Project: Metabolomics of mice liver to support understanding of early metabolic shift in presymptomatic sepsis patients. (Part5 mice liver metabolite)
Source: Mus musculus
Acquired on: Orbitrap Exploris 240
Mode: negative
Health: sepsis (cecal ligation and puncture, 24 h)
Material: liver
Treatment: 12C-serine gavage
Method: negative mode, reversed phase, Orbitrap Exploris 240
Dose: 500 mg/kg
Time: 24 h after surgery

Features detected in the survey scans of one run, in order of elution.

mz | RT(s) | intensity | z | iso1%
263.140 | 383 | 1.0e5 | - | -
187.842 | 383 | 4.0e4 | - | -
206.855 | 383 | 3.9e4 | - | -
159.897 | 383 | 5.2e4 | - | -
949.457 | 383 | 4.3e4 | - | -
252.881 | 383 | 3.3e4 | - | -
224.895 | 384 | 1.1e5 | - | -
102.934 | 384 | 5.8e4 | - | -
304.131 | 385 | 1.1e5 | - | -
233.861 | 385 | 1.0e5 | - | -
210.885 | 385 | 6.1e4 | - | -
261.864 | 385 | 3.7e4 | - | -
203.886 | 385 | 8.9e4 | - | -
148.879 | 386 | 1.2e5 | - | -
248.904 | 386 | 1.0e5 | - | -
133.907 | 386 | 7.4e4 | - | -
308.864 | 387 | 7.8e4 | - | -
232.119 | 388 | 2.1e5 | - | -
367.013 | 388 | 1.8e5 | - | -
213.964 | 388 | 1.4e5 | - | -
356.984 | 388 | 1.2e5 | - | -
330.204 | 388 | 1.0e5 | - | -
146.082 | 388 | 9.9e4 | - | -
377.041 | 388 | 9.5e4 | - | -
297.827 | 388 | 6.2e4 | - | -
193.877 | 388 | 1.8e5 | - | -
207.976 | 388 | 4.4e4 | - | -
504.210 | 388 | 3.5e4 | - | -
128.878 | 389 | 2.2e5 | - | -
269.975 | 389 | 7.0e4 | - | -
130.875 | 389 | 4.4e4 | - | -
134.875 | 389 | 3.9e4 | - | -
280.004 | 390 | 3.2e4 | - | -
760.400 | 390 | 1.7e5 | 2 | 69
644.306 | 390 | 1.1e5 | - | -
271.166 | 391 | 6.5e4 | - | -
408.063 | 392 | 2.2e5 | - | -
398.034 | 392 | 1.7e5 | - | -
544.299 | 392 | 1.0e5 | - | -
388.005 | 392 | 9.7e4 | - | -
363.065 | 392 | 6.1e4 | - | -
390.002 | 392 | 5.9e4 | - | -
311.882 | 392 | 5.8e4 | - | -
275.906 | 392 | 5.7e4 | - | -
257.049 | 392 | 5.3e4 | - | -
331.939 | 392 | 1.7e5 | - | -
321.911 | 392 | 1.5e5 | - | -
341.968 | 392 | 1.3e5 | - | -
599.274 | 392 | 9.8e4 | 2 | 67
323.908 | 392 | 9.5e4 | - | -
137.024 | 392 | 6.5e4 | - | -
295.112 | 392 | 6.1e4 | - | -
313.879 | 392 | 5.8e4 | - | -
279.968 | 392 | 5.6e4 | - | -
333.936 | 392 | 5.4e4 | - | -
865.910 | 392 | 5.2e4 | 2 | 97
785.899 | 393 | 4.4e4 | 2 | 67
385.246 | 393 | 3.8e4 | - | -
779.388 | 394 | 1.6e5 | 2 | 75
302.151 | 394 | 1.2e5 | - | -
195.874 | 394 | 7.0e4 | - | -
330.203 | 394 | 3.6e4 | - | -
136.872 | 395 | 5.3e4 | - | -
327.135 | 396 | 1.5e5 | - | -
368.036 | 396 | 1.1e5 | - | -
187.007 | 396 | 1.1e5 | - | -
234.924 | 396 | 9.7e4 | - | -
380.062 | 396 | 6.9e4 | - | -
289.934 | 396 | 6.5e4 | - | -
245.887 | 396 | 5.2e4 | - | -
163.897 | 396 | 4.1e4 | - | -
343.096 | 396 | 3.5e4 | - | -
213.915 | 396 | 1.4e5 | - | -
169.925 | 396 | 6.8e4 | - | -
300.193 | 396 | 6.4e4 | - | -
667.284 | 396 | 5.2e4 | - | -
399.273 | 397 | 8.9e4 | - | -
366.146 | 397 | 8.7e4 | - | -
102.934 | 397 | 5.7e4 | - | -
371.266 | 397 | 5.5e4 | - | -
303.926 | 397 | 3.6e4 | - | -
92.920 | 398 | 1.0e5 | - | -
226.892 | 398 | 3.4e4 | - | -
324.835 | 398 | 3.4e4 | - | -
151.884 | 398 | 5.7e4 | - | -
154.974 | 398 | 4.2e4 | - | -
421.209 | 399 | 5.1e4 | - | -
214.926 | 399 | 3.7e4 | - | -
243.890 | 400 | 1.3e5 | - | -
316.188 | 400 | 9.3e4 | - | -
159.066 | 400 | 5.4e4 | - | -
575.266 | 400 | 7.5e4 | - | -
271.929 | 400 | 7.4e4 | - | -
223.902 | 400 | 5.3e4 | - | -
368.036 | 401 | 1.8e5 | - | -
380.062 | 401 | 1.1e5 | - | -
370.033 | 401 | 1.1e5 | - | -
885.489 | 401 | 6.9e4 | - | -
343.096 | 401 | 6.9e4 | - | -
227.039 | 401 | 4.2e4 | - | -
358.198 | 402 | 1.9e5 | - | -
311.159 | 402 | 8.8e4 | - | -
261.124 | 402 | 8.4e4 | - | -
357.164 | 402 | 6.6e4 | - | -
220.896 | 402 | 4.9e4 | - | -
270.971 | 402 | 4.7e4 | - | -
149.887 | 402 | 1.7e5 | - | -
295.112 | 402 | 1.6e5 | - | -
444.197 | 402 | 1.6e5 | - | -
358.181 | 402 | 1.4e5 | - | -
487.109 | 402 | 7.0e4 | - | -
334.123 | 402 | 4.4e4 | - | -
152.978 | 403 | 6.1e4 | - | -
94.917 | 404 | 3.6e4 | - | -
121.029 | 405 | 8.3e4 | - | -
718.363 | 405 | 8.1e4 | 2 | 91
401.241 | 405 | 6.9e4 | - | -
259.130 | 405 | 4.4e4 | - | -
384.251 | 405 | 4.4e4 | - | -
243.135 | 406 | 2.2e5 | - | -
879.447 | 406 | 1.3e5 | 2 | 109
452.238 | 406 | 1.1e5 | - | -
207.012 | 406 | 8.2e4 | - | -
374.222 | 406 | 6.2e4 | - | -
341.935 | 406 | 3.8e4 | - | -
158.082 | 406 | 3.5e4 | - | -
412.049 | 406 | 1.7e5 | - | -
690.799 | 406 | 1.2e5 | 2 | 65
360.193 | 406 | 3.6e4 | - | -
404.018 | 406 | 3.6e4 | - | -
822.484 | 407 | 7.2e4 | - | -
159.066 | 407 | 5.9e4 | - | -
133.907 | 407 | 5.1e4 | - | -
115.076 | 407 | 3.6e4 | - | -
192.993 | 408 | 1.9e5 | - | -
762.397 | 408 | 7.8e4 | 2 | 85
766.414 | 408 | 6.0e4 | - | -
138.907 | 408 | 1.3e5 | - | -
513.255 | 408 | 1.1e5 | - | -
101.981 | 408 | 5.5e4 | - | -
435.239 | 408 | 5.1e4 | - | -
845.453 | 409 | 1.5e5 | 2 | 108
442.217 | 409 | 1.5e5 | - | -
316.167 | 409 | 1.1e5 | - | -
626.771 | 409 | 8.9e4 | 2 | 66
726.318 | 410 | 2.1e5 | 2 | 82
837.458 | 410 | 6.9e4 | - | -
271.065 | 410 | 5.4e4 | - | -
236.979 | 410 | 7.4e4 | - | -
331.036 | 410 | 6.9e4 | - | -
367.013 | 410 | 6.9e4 | - | -
377.041 | 410 | 6.5e4 | - | -
747.342 | 410 | 4.6e4 | - | -
219.951 | 410 | 4.4e4 | - | -
629.803 | 411 | 1.3e5 | 2 | 65
402.021 | 411 | 7.6e4 | - | -
230.140 | 411 | 5.9e4 | - | -
377.081 | 411 | 5.1e4 | - | -
404.017 | 411 | 5.0e4 | - | -
380.165 | 411 | 4.9e4 | - | -
345.143 | 411 | 4.7e4 | - | -
247.119 | 411 | 3.9e4 | - | -
357.948 | 412 | 8.2e4 | - | -
401.241 | 412 | 8.0e4 | - | -
311.943 | 412 | 7.9e4 | - | -
301.914 | 412 | 7.6e4 | - | -
329.953 | 412 | 5.5e4 | - | -
512.320 | 412 | 6.5e4 | - | -
102.934 | 412 | 4.5e4 | - | -
739.845 | 413 | 1.4e5 | 2 | 87
172.098 | 413 | 4.8e4 | - | -
555.265 | 414 | 1.5e5 | 1 | 20
471.207 | 414 | 1.1e5 | - | -
782.860 | 414 | 6.9e4 | - | -
371.230 | 414 | 6.1e4 | - | -
871.470 | 414 | 5.6e4 | - | -
243.135 | 414 | 1.5e5 | - | -
910.414 | 414 | 8.3e4 | 1 | 62
279.112 | 414 | 5.8e4 | - | -
198.114 | 414 | 5.7e4 | - | -
722.345 | 414 | 5.5e4 | - | -
306.131 | 414 | 4.6e4 | - | -
454.267 | 415 | 1.6e5 | - | -
316.167 | 416 | 1.8e5 | - | -
300.193 | 416 | 6.2e4 | - | -
372.214 | 416 | 5.6e4 | - | -
321.044 | 416 | 3.2e4 | - | -
340.224 | 416 | 1.7e5 | - | -
133.907 | 416 | 4.9e4 | - | -
127.942 | 416 | 3.7e4 | - | -
384.175 | 417 | 2.0e5 | - | -
358.198 | 417 | 1.6e5 | - | -
333.178 | 417 | 1.2e5 | - | -
274.166 | 417 | 9.2e4 | - | -
314.209 | 417 | 8.8e4 | - | -
397.246 | 417 | 8.2e4 | - | -
330.204 | 417 | 7.2e4 | - | -
660.844 | 417 | 5.6e4 | 2 | 102
428.202 | 417 | 5.3e4 | - | -
406.199 | 417 | 5.2e4 | - | -
